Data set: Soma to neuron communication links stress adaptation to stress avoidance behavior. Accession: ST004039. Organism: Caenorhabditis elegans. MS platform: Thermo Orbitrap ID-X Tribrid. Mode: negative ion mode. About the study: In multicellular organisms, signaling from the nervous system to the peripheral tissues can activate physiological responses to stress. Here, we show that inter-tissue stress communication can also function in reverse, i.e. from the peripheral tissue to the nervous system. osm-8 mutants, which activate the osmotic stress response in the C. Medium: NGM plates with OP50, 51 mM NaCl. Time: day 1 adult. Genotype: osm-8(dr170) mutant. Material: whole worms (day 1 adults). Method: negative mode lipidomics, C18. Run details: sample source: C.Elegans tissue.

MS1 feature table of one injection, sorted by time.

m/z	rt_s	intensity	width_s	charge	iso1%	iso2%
477.3065	667	4.2e4	21	-	-	-
453.2336	668	4.0e4	24	-	-	-
411.2383	668	3.3e4	21	-	-	-
812.5436	670	8.6e4	9	1	46	-
662.4760	670	8.6e4	6	-	-	-
587.3069	670	3.5e4	46	-	-	-
305.0228	671	4.5e4	20	-	-	-
836.5427	673	4.7e4	6	-	-	-
936.5930	674	1.3e5	11	1	54	-
573.3277	674	4.8e4	58	-	-	-
808.5105	674	4.2e4	14	-	-	-
460.2627	674	3.8e4	15	-	-	-
295.1546	674	3.4e4	12	-	-	-
832.5098	676	1.5e5	8	1	64	-
898.5774	676	1.1e5	11	1	64	-
337.2359	676	6.1e4	93	-	-	-
474.2422	676	4.2e4	50	-	-	-
527.2492	676	3.5e4	20	-	-	-
357.1184	676	3.4e4	9	-	-	-
778.5589	678	1.4e5	11	1	63	-
775.5960	678	1.0e5	11	-	-	-
388.2053	678	5.6e4	101	-	-	-
443.3009	678	4.5e4	169	-	-	-
314.1324	678	3.8e4	23	-	-	-
520.2840	678	3.8e4	38	-	-	-
537.2546	678	3.5e4	12	-	-	-
776.5217	679	1.5e5	15	1	59	-
329.2331	679	9.9e4	145	-	-	-
311.1134	679	5.7e4	233	-	-	-
420.2316	679	5.1e4	216	-	-	-
427.3423	679	4.5e4	14	-	-	-
525.3792	679	3.6e4	20	-	-	-
401.2903	679	3.4e4	29	-	-	-
302.1325	679	3.3e4	23	-	-	-
563.4677	681	1.9e5	11	1	38	-
845.5649	681	7.4e4	11	-	-	-
353.1965	681	6.1e4	87	-	-	-
485.3115	681	4.4e4	47	-	-	-
575.2702	681	4.3e4	38	-	-	-
270.2154	681	3.6e4	18	-	-	-
811.5483	682	6.2e4	9	-	-	-
721.5042	684	2.1e5	15	1	51	-
1006.5963	684	6.7e4	11	-	-	-
651.2512	684	6.1e4	9	-	-	-
339.2172	684	3.6e4	18	-	-	-
886.5774	685	7.6e4	14	-	-	-
551.3070	685	4.3e4	111	-	-	-
880.6055	687	1.1e5	21	1	66	-
770.4950	687	6.6e4	14	-	-	-
892.6057	687	5.3e4	14	-	-	-
392.2003	688	4.4e4	29	-	-	-
758.5329	690	1.2e5	9	1	44	-
808.5488	690	9.4e4	9	1	56	-
481.2288	690	4.1e4	23	-	-	-
409.2954	691	3.5e4	21	-	-	-
619.3327	691	3.3e4	24	-	-	-
533.2965	693	9.7e4	174	-	-	-
824.5435	693	7.0e4	9	1	66	-
761.5328	693	5.9e4	14	-	-	-
301.2171	693	5.6e4	140	-	-	-
435.1867	693	3.9e4	26	-	-	-
362.1897	693	3.6e4	17	-	-	-
819.5494	694	1.1e5	12	1	51	-
967.6582	694	6.3e4	6	-	-	-
387.2748	694	4.9e4	183	-	-	-
276.1532	694	3.9e4	24	-	-	-
367.1757	694	3.7e4	43	-	-	-
295.1547	694	3.5e4	11	-	-	-
802.5594	696	8.8e4	11	-	-	-
515.2494	696	6.8e4	126	-	-	-
473.2023	696	5.4e4	78	-	-	-
459.1867	696	3.2e4	11	-	-	-
770.5331	697	2.2e5	9	1	49	-
980.5803	697	8.8e4	12	1	52	-
655.5512	697	4.8e4	8	-	-	-
446.2472	697	4.3e4	18	-	-	-
446.2109	697	3.7e4	33	-	-	-
607.2966	697	3.4e4	15	-	-	-
792.5306	699	6.1e4	11	-	-	-
479.2494	699	5.1e4	97	-	-	-
555.3834	700	1.3e5	9	1	41	-
688.4910	703	1.9e5	9	-	-	-
936.5937	703	8.0e4	9	1	55	-
453.2337	703	3.9e4	20	-	-	-
835.5117	703	3.9e4	8	-	-	-
875.5641	705	9.7e4	18	-	-	-
519.3171	705	5.6e4	277	-	-	-
309.2797	705	4.3e4	24	-	-	-
457.2439	707	1.2e5	30	-	-	-
271.2277	707	7.6e4	136	-	-	-
515.3221	707	5.9e4	130	-	-	-
430.2159	707	3.6e4	17	-	-	-
603.3018	707	3.6e4	14	-	-	-
457.2803	708	9.6e4	29	-	-	-
713.5115	708	8.9e4	8	-	-	-
385.2227	708	8.4e4	110	-	-	-
892.6067	708	8.3e4	9	-	-	-
787.5742	708	5.5e4	11	-	-	-
395.3162	708	4.9e4	116	-	-	-
587.3069	708	4.8e4	70	-	-	-
543.3170	708	4.4e4	70	-	-	-
513.3064	708	4.1e4	32	-	-	-
445.1709	708	3.8e4	26	-	-	-
605.2809	708	3.4e4	11	-	-	-
409.4046	708	3.4e4	15	-	-	-
492.2528	708	3.3e4	20	-	-	-
415.2333	710	1.7e5	585	1	32	-
811.5686	710	8.9e4	11	-	-	-
399.1656	710	7.2e4	197	-	-	-
295.1185	710	6.2e4	131	-	-	-
811.5787	710	6.1e4	8	-	-	-
257.2120	710	5.8e4	122	-	-	-
432.2316	710	5.7e4	108	-	-	-
589.3227	710	4.9e4	122	-	-	-
589.2861	710	4.9e4	198	-	-	-
415.3060	710	4.4e4	91	-	-	-
415.1605	710	4.3e4	79	-	-	-
499.3271	710	4.1e4	78	-	-	-
425.2175	710	4.1e4	17	-	-	-
339.2173	710	3.8e4	20	-	-	-
593.3174	710	3.5e4	46	-	-	-
345.1187	710	3.5e4	33	-	-	-
797.6033	711	1.9e5	11	1	46	-
461.2752	711	1.1e5	58	-	-	-
531.2808	711	1.0e5	72	-	-	-
273.9784	711	7.1e4	20	-	-	-
469.2439	711	4.8e4	108	-	-	-
485.3116	711	4.5e4	29	-	-	-
416.0215	711	4.3e4	53	-	-	-
873.6343	711	4.2e4	11	-	-	-
281.1756	711	4.2e4	64	-	-	-
416.2003	711	4.1e4	116	-	-	-
478.2733	711	4.1e4	9	-	-	-
401.2904	711	4.0e4	11	-	-	-
409.2954	711	4.0e4	18	-	-	-
587.3433	711	3.6e4	21	-	-	-
372.2105	711	3.5e4	17	-	-	-
433.2802	711	3.4e4	26	-	-	-
758.5332	713	1.1e5	12	1	58	-
383.2799	713	9.6e4	101	-	-	-
499.2908	713	5.8e4	29	-	-	-
367.2485	713	5.7e4	44	-	-	-
340.2933	713	5.1e4	34	-	-	-
376.2053	713	4.7e4	17	-	-	-
559.3483	713	4.6e4	99	-	-	-
453.3947	713	4.5e4	14	-	-	-
404.2365	713	4.4e4	15	-	-	-
483.3321	713	4.4e4	93	-	-	-
520.2841	713	4.2e4	20	-	-	-
389.2539	713	4.0e4	21	-	-	-
281.1028	713	3.9e4	12	-	-	-
483.2960	713	3.5e4	23	-	-	-
490.2734	713	3.4e4	43	-	-	-
814.5938	714	1.1e5	15	1	51	-
357.2278	714	8.2e4	189	-	-	-
299.2226	714	7.4e4	43	-	-	-
441.2125	714	6.8e4	107	-	-	-
573.2912	714	5.7e4	142	-	-	-
499.2544	714	5.6e4	50	-	-	-
297.0973	714	5.5e4	38	-	-	-
344.1792	714	3.9e4	72	-	-	-
571.3119	714	3.7e4	18	-	-	-
761.5327	716	9.3e4	11	-	-	-
491.2858	716	7.4e4	101	-	-	-
975.6238	716	5.5e4	14	-	-	-
462.2422	716	5.3e4	146	-	-	-
461.3116	716	4.6e4	21	-	-	-
353.3057	716	4.3e4	32	-	-	-
267.1600	716	4.1e4	59	-	-	-
402.2210	716	3.8e4	18	-	-	-
429.3217	716	3.4e4	37	-	-	-
497.3844	716	3.3e4	35	-	-	-
997.6693	717	7.3e4	8	-	-	-
427.2333	717	6.4e4	29	-	-	-
478.2374	717	4.5e4	90	-	-	-
497.3479	717	4.1e4	18	-	-	-
284.1219	717	3.5e4	33	-	-	-
489.3065	717	3.3e4	11	-	-	-
270.2518	717	3.2e4	29	-	-	-
788.5436	719	1.8e5	11	1	41	-
805.5783	719	1.4e5	20	-	-	-
503.2128	719	4.5e4	203	-	-	-
435.1867	719	4.5e4	23	-	-	-
607.3334	719	3.8e4	12	-	-	-
808.5486	720	9.3e4	6	-	-	-
671.4889	720	8.9e4	9	-	-	-
796.5101	720	8.1e4	6	-	-	-
448.2266	720	4.4e4	55	-	-	-
477.3063	720	3.9e4	11	-	-	-
327.1082	720	3.4e4	21	-	-	-
288.1168	722	3.7e4	104	-	-	-
619.3329	722	3.5e4	15	-	-	-
950.6086	723	9.6e4	15	1	66	-
778.5383	723	7.2e4	8	-	-	-
796.5480	723	5.1e4	6	-	-	-
962.6088	725	1.2e5	12	1	77	-
822.5256	725	1.1e5	9	1	46	-
883.5801	725	4.9e4	8	-	-	-
477.1973	725	4.3e4	20	-	-	-
399.3111	725	3.4e4	14	-	-	-
